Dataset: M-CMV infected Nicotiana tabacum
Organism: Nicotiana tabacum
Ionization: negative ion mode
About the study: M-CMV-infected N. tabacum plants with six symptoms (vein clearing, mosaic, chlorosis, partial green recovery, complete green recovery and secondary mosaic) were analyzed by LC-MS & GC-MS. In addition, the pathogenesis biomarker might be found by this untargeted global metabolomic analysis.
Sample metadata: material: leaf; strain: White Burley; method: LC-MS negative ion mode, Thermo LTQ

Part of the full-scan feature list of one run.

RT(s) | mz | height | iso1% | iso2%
190 | 684.4 | 1.3e3 | - | -
190 | 527.0 | 1.1e3 | 40 | -
190 | 428.3 | 1.1e3 | - | -
190 | 430.1 | 1.1e3 | - | -
190 | 422.0 | 1.0e3 | - | -
190 | 572.2 | 9.3e2 | - | -
190 | 156.2 | 8.0e2 | - | -
190 | 435.4 | 7.4e2 | - | -
190 | 419.5 | 7.4e2 | - | -
190 | 542.8 | 7.2e2 | - | -
190 | 302.1 | 7.1e2 | - | -
190 | 471.4 | 6.2e2 | - | -
190 | 589.2 | 6.2e2 | - | -
190 | 342.1 | 5.7e2 | - | -
190 | 629.3 | 5.6e2 | - | -
190 | 633.0 | 5.5e2 | - | -
191 | 326.0 | 5.6e3 | - | -
191 | 777.9 | 5.4e3 | 54 | -
191 | 328.0 | 5.2e3 | - | -
191 | 779.8 | 4.7e3 | 74 | -
191 | 511.1 | 4.6e3 | 23 | -
191 | 507.0 | 4.4e3 | 30 | -
191 | 279.9 | 3.7e3 | - | -
191 | 770.1 | 3.4e3 | - | -
191 | 289.9 | 3.3e3 | 20 | -
191 | 754.0 | 3.2e3 | 48 | -
191 | 752.1 | 3.1e3 | 61 | -
191 | 768.1 | 2.8e3 | 45 | -
191 | 996.7 | 2.6e3 | - | -
191 | 766.1 | 2.4e3 | - | -
191 | 305.0 | 2.2e3 | - | -
191 | 278.1 | 2.2e3 | - | -
191 | 307.1 | 1.8e3 | - | -
191 | 777.1 | 1.8e3 | - | -
191 | 756.0 | 1.6e3 | 63 | -
191 | 521.2 | 1.5e3 | 45 | -
191 | 774.0 | 1.2e3 | 59 | -
191 | 765.3 | 1.1e3 | - | -
191 | 674.2 | 1.1e3 | - | -
191 | 772.1 | 1.0e3 | 67 | -
191 | 676.2 | 9.8e2 | - | -
191 | 330.1 | 9.3e2 | - | -
191 | 472.7 | 7.8e2 | - | -
191 | 575.3 | 7.6e2 | - | -
191 | 477.3 | 6.4e2 | - | -
191 | 593.2 | 6.1e2 | 58 | -
191 | 303.3 | 5.9e2 | - | -
191 | 555.4 | 5.6e2 | - | -
191 | 340.2 | 5.3e2 | - | -
191 | 915.0 | 1.1e3 | - | -
191 | 750.1 | 1.1e3 | - | -
191 | 550.2 | 9.9e2 | - | -
191 | 347.4 | 8.7e2 | - | -
191 | 220.3 | 8.6e2 | - | -
191 | 541.1 | 8.3e2 | - | -
191 | 314.1 | 7.5e2 | - | -
191 | 630.3 | 5.3e2 | - | -
192 | 226.1 | 5.4e3 | - | -
192 | 187.1 | 4.2e3 | - | -
192 | 317.2 | 2.6e3 | - | -
192 | 228.2 | 2.0e3 | - | -
192 | 725.4 | 1.4e3 | 36 | -
192 | 531.3 | 1.2e3 | 34 | -
192 | 670.3 | 1.1e3 | - | -
192 | 443.4 | 1.1e3 | - | -
192 | 411.2 | 9.1e2 | 44 | -
192 | 442.4 | 8.0e2 | - | -
192 | 549.2 | 6.8e2 | - | -
192 | 470.4 | 6.1e2 | - | -
192 | 353.2 | 5.9e2 | - | -
192 | 723.1 | 5.8e2 | - | -
192 | 837.5 | 5.2e2 | - | -
192 | 321.2 | 7.6e2 | - | -
192 | 544.6 | 7.6e2 | - | -
192 | 534.5 | 7.3e2 | - | -
193 | 405.2 | 9.9e2 | - | -
193 | 313.3 | 8.9e2 | - | -
193 | 229.2 | 5.5e3 | 20 | -
193 | 275.2 | 3.6e3 | 24 | -
193 | 444.2 | 1.5e3 | - | -
193 | 258.9 | 8.1e2 | - | -
193 | 274.2 | 5.5e2 | - | -
194 | 467.3 | 1.3e3 | 34 | -
194 | 293.1 | 6.5e2 | - | -
194 | 398.3 | 6.2e2 | - | -
194 | 598.1 | 4.1e3 | 36 | 18
194 | 365.3 | 2.2e3 | - | -
194 | 693.2 | 1.5e3 | 41 | -
194 | 241.3 | 1.5e3 | - | -
194 | 399.1 | 9.2e2 | - | -
194 | 720.3 | 6.6e2 | - | -
195 | 315.1 | 2.2e3 | - | -
195 | 571.2 | 2.1e3 | - | -
195 | 120.1 | 1.2e3 | - | -
195 | 206.3 | 1.1e3 | - | -
195 | 573.2 | 1.0e3 | 46 | -
195 | 657.4 | 1.0e3 | 49 | -
195 | 238.1 | 1.0e3 | - | -
195 | 447.3 | 2.0e3 | - | -
195 | 557.2 | 1.1e3 | 44 | -
196 | 731.1 | 5.5e3 | 37 | 13
196 | 413.2 | 1.9e3 | 36 | -
196 | 585.0 | 1.2e3 | - | -
196 | 523.4 | 7.5e2 | - | -
196 | 524.4 | 5.2e2 | - | -
196 | 347.1 | 9.8e2 | - | -
196 | 287.2 | 9.4e2 | - | -
196 | 596.6 | 7.8e2 | - | -
197 | 381.2 | 4.2e3 | 22 | -
197 | 670.3 | 1.2e3 | 39 | -
197 | 347.3 | 1.2e3 | - | -
197 | 601.3 | 7.5e2 | 56 | -
197 | 730.2 | 6.4e2 | - | -
197 | 407.3 | 5.9e2 | - | -
197 | 367.2 | 1.6e3 | - | -
197 | 363.3 | 8.1e2 | - | -
197 | 342.2 | 5.7e2 | - | -
198 | 545.3 | 1.6e3 | - | -
198 | 280.6 | 9.9e2 | - | -
198 | 451.3 | 8.3e2 | - | -
198 | 475.3 | 9.3e2 | - | -
198 | 383.2 | 9.0e2 | - | -
198 | 351.2 | 7.9e2 | - | -
198 | 291.3 | 7.5e2 | - | -
198 | 262.9 | 6.5e2 | - | -
198 | 458.4 | 6.2e2 | - | -
198 | 339.2 | 6.1e2 | - | -
199 | 415.2 | 2.6e3 | 34 | -
199 | 429.2 | 2.4e3 | - | -
199 | 90.2 | 1.9e3 | - | -
199 | 520.5 | 1.2e3 | - | -
199 | 428.4 | 1.2e3 | - | -
199 | 805.4 | 1.0e3 | - | -
199 | 457.3 | 7.9e2 | - | -
199 | 521.2 | 5.2e3 | 27 | -
199 | 401.2 | 2.3e3 | - | -
199 | 470.2 | 2.0e3 | 31 | -
199 | 447.3 | 1.6e3 | - | -
199 | 837.3 | 1.5e3 | 28 | -
199 | 802.9 | 1.2e3 | - | -
199 | 519.2 | 7.1e2 | - | -
199 | 317.2 | 5.6e2 | - | -
199 | 643.2 | 5.3e2 | - | -
199 | 626.6 | 5.2e2 | - | -
200 | 803.1 | 1.9e3 | - | -
200 | 680.8 | 8.2e2 | - | -
200 | 421.3 | 5.8e2 | - | -
200 | 476.3 | 6.9e2 | - | -
201 | 459.4 | 1.1e3 | - | -
201 | 203.1 | 1.0e3 | - | -
201 | 372.8 | 8.7e2 | - | -
201 | 334.4 | 5.6e2 | - | -
201 | 821.2 | 4.5e3 | 53 | 15
201 | 353.2 | 7.0e2 | - | -
201 | 717.1 | 6.8e2 | - | -
201 | 692.4 | 6.0e2 | - | -
201 | 712.7 | 5.8e2 | - | -
201 | 548.6 | 5.3e2 | - | -
202 | 480.0 | 4.9e3 | 29 | -
202 | 439.3 | 2.3e3 | 22 | -
202 | 96.2 | 2.0e3 | - | -
202 | 264.3 | 1.1e3 | - | -
202 | 603.3 | 7.1e2 | - | -
202 | 455.3 | 6.6e2 | - | -
202 | 601.3 | 1.9e3 | 45 | -
202 | 501.0 | 1.7e3 | - | -
202 | 479.5 | 1.4e3 | - | -
202 | 457.3 | 1.0e3 | - | -
202 | 441.3 | 1.0e3 | - | -
202 | 322.2 | 9.1e2 | - | -
203 | 279.3 | 4.0e3 | - | -
203 | 520.9 | 3.5e3 | 32 | 11
203 | 197.1 | 2.6e3 | - | -
203 | 851.4 | 8.9e2 | 85 | -
203 | 520.2 | 8.7e2 | - | -
203 | 385.3 | 8.4e2 | - | -
203 | 314.6 | 8.0e2 | - | -
203 | 358.7 | 6.3e2 | - | -
203 | 431.0 | 4.8e3 | 24 | -
203 | 447.3 | 4.0e3 | 24 | -
203 | 223.0 | 2.0e3 | - | -
203 | 589.5 | 6.0e2 | - | -
203 | 313.3 | 5.2e2 | - | -
204 | 361.2 | 8.9e2 | - | -
204 | 240.0 | 8.1e2 | - | -
204 | 686.3 | 6.1e2 | - | -
205 | 300.2 | 2.0e3 | - | -
205 | 90.2 | 1.7e3 | - | -
205 | 474.4 | 5.4e2 | - | -
206 | 531.2 | 9.5e2 | - | -
206 | 815.6 | 6.0e2 | - | -
206 | 243.0 | 3.3e3 | - | -
206 | 245.0 | 3.3e3 | - | -
206 | 559.4 | 2.7e3 | - | -
206 | 416.6 | 8.1e2 | - | -
206 | 921.1 | 8.0e2 | 72 | -
206 | 468.6 | 6.6e2 | - | -
207 | 272.9 | 1.1e3 | - | -
207 | 517.4 | 9.4e2 | - | -
207 | 263.2 | 7.8e2 | - | -
207 | 837.3 | 4.0e3 | 51 | 24
207 | 343.3 | 2.5e3 | 36 | -
207 | 836.6 | 1.0e3 | - | -
207 | 456.3 | 9.1e2 | - | -
207 | 606.9 | 6.0e2 | - | -
207 | 379.2 | 5.4e2 | - | -
208 | 221.0 | 1.9e3 | - | -
208 | 477.1 | 1.4e3 | 37 | -
208 | 160.1 | 1.3e3 | - | -
208 | 291.1 | 1.0e3 | - | -
208 | 314.4 | 9.8e2 | - | -
208 | 538.7 | 8.0e2 | - | -
208 | 479.1 | 7.5e2 | - | -
208 | 453.2 | 7.4e2 | - | -
208 | 499.3 | 6.0e2 | - | -
208 | 258.3 | 5.6e2 | - | -
208 | 292.3 | 5.5e2 | - | -
208 | 402.2 | 1.2e3 | - | -
208 | 317.3 | 1.0e3 | - | -
208 | 539.0 | 7.7e2 | - | -
208 | 410.4 | 7.5e2 | - | -
208 | 691.1 | 5.3e2 | - | -
209 | 315.2 | 3.1e3 | 30 | -
209 | 513.2 | 1.5e3 | - | -
209 | 404.3 | 6.2e2 | - | -
209 | 142.2 | 4.3e3 | - | -
209 | 514.4 | 2.0e3 | 34 | -
209 | 214.2 | 1.5e3 | - | -
209 | 141.1 | 1.5e3 | - | -
209 | 419.3 | 1.2e3 | - | -
209 | 252.1 | 9.1e2 | - | -
209 | 577.1 | 7.9e2 | - | -
209 | 388.3 | 5.8e2 | - | -
209 | 666.4 | 5.6e2 | - | -
209 | 576.4 | 5.4e2 | - | -
210 | 519.2 | 4.7e3 | 34 | 27
210 | 444.3 | 1.4e3 | - | -
210 | 420.5 | 6.3e2 | - | -
210 | 590.7 | 5.5e2 | - | -
210 | 337.2 | 1.5e3 | - | -
210 | 560.7 | 9.4e2 | - | -
210 | 356.2 | 9.2e2 | - | -
210 | 311.3 | 9.2e2 | - | -
210 | 612.2 | 8.4e2 | 49 | -
210 | 578.0 | 7.7e2 | - | -
210 | 516.5 | 7.6e2 | - | -
210 | 525.3 | 7.4e2 | - | -
210 | 425.1 | 6.1e2 | - | -
211 | 486.2 | 3.9e3 | 41 | -
211 | 601.0 | 2.8e3 | 36 | -
211 | 111.2 | 2.4e3 | - | -
211 | 365.2 | 1.8e3 | - | -
211 | 307.3 | 1.6e3 | - | -
211 | 287.3 | 1.0e3 | - | -
211 | 312.6 | 5.6e2 | - | -
211 | 306.3 | 5.5e2 | - | -
211 | 517.4 | 2.8e3 | 38 | -
211 | 549.3 | 2.0e3 | 48 | -
211 | 280.7 | 1.4e3 | - | -
211 | 505.3 | 1.0e3 | - | -
211 | 684.2 | 9.6e2 | 41 | -
211 | 634.4 | 7.3e2 | - | -
211 | 452.3 | 5.5e2 | - | -
212 | 625.3 | 2.7e3 | 30 | -
212 | 150.1 | 2.2e3 | - | -
212 | 139.1 | 1.5e3 | - | -
212 | 231.1 | 1.3e3 | - | -
212 | 647.1 | 1.3e3 | 42 | -
212 | 624.5 | 8.0e2 | - | -
212 | 479.4 | 7.9e2 | - | -
212 | 571.3 | 6.6e2 | - | -
212 | 154.1 | 1.5e3 | - | -
212 | 328.6 | 1.0e3 | - | -
213 | 343.2 | 1.9e3 | - | -
213 | 429.3 | 2.6e3 | 32 | -
213 | 236.3 | 1.3e3 | - | -
213 | 217.2 | 8.9e2 | - | -
214 | 239.1 | 1.6e3 | - | -
214 | 512.5 | 6.0e2 | - | -
214 | 286.9 | 2.1e3 | - | -
214 | 206.3 | 8.9e2 | - | -
214 | 595.3 | 8.2e2 | 52 | -
214 | 838.5 | 5.6e2 | - | -
215 | 190.2 | 2.9e3 | - | -
215 | 435.3 | 2.3e3 | 29 | -
215 | 250.9 | 2.1e3 | - | -
215 | 615.4 | 1.5e3 | 41 | -
215 | 341.3 | 1.4e3 | - | -
215 | 730.9 | 1.2e3 | - | -
215 | 603.4 | 1.1e3 | - | -
215 | 490.5 | 9.8e2 | - | -
215 | 399.2 | 6.9e2 | - | -
215 | 584.6 | 6.1e2 | - | -
215 | 509.3 | 6.1e2 | - | -
215 | 340.2 | 6.1e2 | - | -
215 | 617.4 | 5.3e2 | - | -
215 | 507.4 | 1.6e3 | 37 | -
215 | 731.3 | 6.5e2 | - | -
216 | 415.3 | 2.6e3 | 28 | -
216 | 301.2 | 2.5e3 | 21 | -
216 | 598.6 | 6.1e2 | - | -
216 | 608.4 | 1.4e3 | 39 | -
216 | 535.3 | 9.3e2 | - | -
216 | 680.4 | 6.8e2 | 57 | -
216 | 346.4 | 6.0e2 | - | -
216 | 523.3 | 5.4e2 | - | -
216 | 368.3 | 5.2e2 | - | -
217 | 835.4 | 3.3e3 | 48 | -
217 | 313.2 | 1.2e3 | - | -
217 | 422.2 | 9.1e2 | - | -
217 | 543.8 | 7.2e2 | 55 | -
217 | 328.3 | 7.2e2 | - | -
217 | 623.3 | 7.1e2 | - | -
217 | 536.4 | 5.6e2 | - | -
217 | 517.3 | 1.1e3 | - | -
217 | 535.5 | 8.1e2 | - | -
217 | 865.3 | 6.3e2 | - | -
217 | 687.3 | 5.2e2 | - | -
218 | 160.4 | 3.4e3 | - | -
218 | 473.4 | 1.6e3 | 50 | -
218 | 493.5 | 1.5e3 | - | -
218 | 557.3 | 7.5e2 | - | -
218 | 579.2 | 7.1e2 | - | -
218 | 370.4 | 6.7e2 | - | -
218 | 803.4 | 6.1e2 | - | -
218 | 413.3 | 4.3e3 | 26 | -
218 | 453.3 | 2.7e3 | 40 | -
218 | 229.1 | 1.6e3 | - | -
218 | 467.2 | 1.4e3 | - | -
218 | 471.3 | 1.4e3 | - | -
218 | 558.6 | 6.7e2 | - | -
218 | 479.2 | 6.7e2 | - | -
218 | 511.4 | 6.7e2 | - | -
218 | 565.4 | 5.6e2 | - | -
218 | 519.7 | 5.3e2 | - | -
219 | 228.2 | 4.2e3 | - | -
219 | 601.1 | 1.8e3 | - | -
219 | 469.2 | 1.3e3 | - | -
219 | 495.1 | 1.3e3 | - | -
219 | 371.3 | 1.3e3 | - | -
219 | 331.2 | 1.2e3 | 34 | -
219 | 393.3 | 1.1e3 | - | -
219 | 516.1 | 9.7e2 | - | -
219 | 194.1 | 9.7e2 | - | -
219 | 542.2 | 8.9e2 | - | -
219 | 412.6 | 8.3e2 | - | -
219 | 468.3 | 8.3e2 | - | -
219 | 472.4 | 7.2e2 | - | -
219 | 348.5 | 6.6e2 | - | -
219 | 715.1 | 5.3e2 | - | -
219 | 461.4 | 5.1e3 | 27 | -
219 | 206.9 | 2.2e3 | - | -
219 | 230.2 | 1.5e3 | - | -
219 | 514.3 | 1.2e3 | - | -
219 | 444.4 | 1.2e3 | - | -
219 | 272.3 | 7.1e2 | - | -
219 | 843.1 | 2.0e3 | 56 | -
219 | 858.9 | 7.7e2 | - | -
219 | 705.6 | 5.6e2 | - | -
220 | 201.1 | 2.2e3 | - | -
220 | 258.3 | 9.2e2 | - | -
220 | 742.4 | 6.2e2 | - | -
220 | 983.3 | 5.9e2 | - | -
220 | 407.3 | 5.4e2 | - | -
220 | 289.1 | 3.1e3 | 23 | -
220 | 349.2 | 1.6e3 | - | -
220 | 446.5 | 1.3e3 | - | -
220 | 258.9 | 8.3e2 | - | -
220 | 319.5 | 7.1e2 | - | -
220 | 410.5 | 6.2e2 | - | -
220 | 324.1 | 6.1e2 | - | -
220 | 352.4 | 5.2e2 | - | -
221 | 220.9 | 3.3e3 | - | -
221 | 698.3 | 1.9e3 | 43 | -
221 | 603.3 | 1.1e3 | - | -
221 | 351.3 | 1.1e3 | - | -
221 | 838.3 | 9.3e2 | - | -
221 | 851.3 | 9.3e2 | 65 | -
221 | 499.2 | 7.4e2 | - | -
221 | 604.3 | 7.3e2 | - | -
221 | 670.3 | 6.2e2 | - | -
221 | 602.5 | 6.0e2 | - | -
221 | 617.4 | 1.2e3 | - | -
221 | 837.6 | 8.1e2 | - | -
221 | 235.0 | 6.9e2 | - | -
221 | 273.1 | 6.8e2 | - | -
221 | 364.9 | 5.6e2 | - | -
222 | 375.2 | 3.5e3 | 21 | -
222 | 449.2 | 2.0e3 | 42 | -
222 | 373.2 | 1.5e3 | - | -
222 | 542.6 | 1.1e3 | - | -
222 | 500.2 | 7.0e2 | - | -
222 | 585.3 | 7.7e2 | - | -
222 | 565.1 | 7.5e2 | - | -
222 | 388.4 | 7.2e2 | - | -
222 | 287.1 | 5.5e2 | - | -
223 | 491.4 | 1.2e3 | - | -
223 | 819.4 | 9.9e2 | - | -
223 | 713.8 | 6.1e2 | - | -
223 | 463.3 | 2.6e3 | 23 | 25
